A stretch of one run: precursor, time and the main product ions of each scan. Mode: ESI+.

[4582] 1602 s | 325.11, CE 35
- 212.909 (Intensität 9)
- 217.118 (Intensität 5)
- 268.119 (Intensität 71)
- 269.229 (Intensität 100)

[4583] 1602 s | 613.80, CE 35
- 358.173 (Intensität 53)
- 483.381 (Intensität 22)
- 515.272 (Intensität 40)
- 517.126 (Intensität 28)
- 553.973 (Intensität 31)
- 595.215 (Intensität 100)

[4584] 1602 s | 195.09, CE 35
- 105.005 (Intensität 3)
- 106.967 (Intensität 5)
- 132.871 (Intensität 9)
- 138.037 (Intensität 100)
- 151.173 (Intensität 13)
- 153.942 (Intensität 17)
- 177.180 (Intensität 7)

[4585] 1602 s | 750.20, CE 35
- 362.391 (Intensität 59)
- 379.129 (Intensität 100)
- 519.510 (Intensität 24)
- 659.598 (Intensität 56)
- 731.904 (Intensität 51)

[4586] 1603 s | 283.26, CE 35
- 95.090 (Intensität 2)
- 98.965 (Intensität 2)
- 111.006 (Intensität 21)
- 141.183 (Intensität 3)
- 143.153 (Intensität 3)
- 177.035 (Intensität 5)
- 185.227 (Intensität 3)
- 224.908 (Intensität 2)
- 227.001 (Intensität 2)
- 236.819 (Intensität 9)
- 241.014 (Intensität 21)
- 247.185 (Intensität 69)
- 248.178 (Intensität 7)
- 265.297 (Intensität 100)

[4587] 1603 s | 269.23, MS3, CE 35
- 212.152 (Intensität 18)
- 213.147 (Intensität 100)
- 253.522 (Intensität 3)

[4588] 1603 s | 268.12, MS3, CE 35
- 204.649 (Intensität 3)
- 212.047 (Intensität 100)
- 213.094 (Intensität 4)
- 252.137 (Intensität 5)

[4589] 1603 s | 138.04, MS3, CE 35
- 109.875 (Intensität 100)

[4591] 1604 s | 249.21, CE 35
- 91.116 (Intensität 3)
- 96.982 (Intensität 3)
- 115.111 (Intensität 12)
- 134.911 (Intensität 2)
- 172.893 (Intensität 100)
- 174.932 (Intensität 17)
- 190.881 (Intensität 4)
- 193.208 (Intensität 15)
- 203.071 (Intensität 4)
- 222.180 (Intensität 5)
- 231.025 (Intensität 9)

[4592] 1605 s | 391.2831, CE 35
- 148.908 (Intensität 100)
- 150.096 (Intensität 50)
- 260.276 (Intensität 7)
- 261.812 (Intensität 10)
- 366.401 (Intensität 20)

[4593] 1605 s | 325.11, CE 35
- 163.131 (Intensität 1)
- 195.170 (Intensität 1)
- 212.242 (Intensität 4)
- 213.127 (Intensität 3)
- 235.206 (Intensität 1)
- 253.204 (Intensität 2)
- 264.791 (Intensität 1)
- 268.149 (Intensität 100)
- 269.233 (Intensität 98)
- 288.818 (Intensität 14)
- 307.084 (Intensität 2)
- 316.198 (Intensität 2)

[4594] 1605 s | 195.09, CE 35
- 88.983 (Intensität 8)
- 121.014 (Intensität 2)
- 133.033 (Intensität 6)
- 137.997 (Intensität 100)
- 151.159 (Intensität 3)
- 151.964 (Intensität 2)
- 153.900 (Intensität 13)
- 162.963 (Intensität 5)
- 167.053 (Intensität 1)
- 176.881 (Intensität 10)

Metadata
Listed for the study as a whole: food metagenome, blank sample
Acquired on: LTQ-FT (Thermo Fisher Scientific)
Run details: food: Liquid milk; organism: food metagenome
Dataset: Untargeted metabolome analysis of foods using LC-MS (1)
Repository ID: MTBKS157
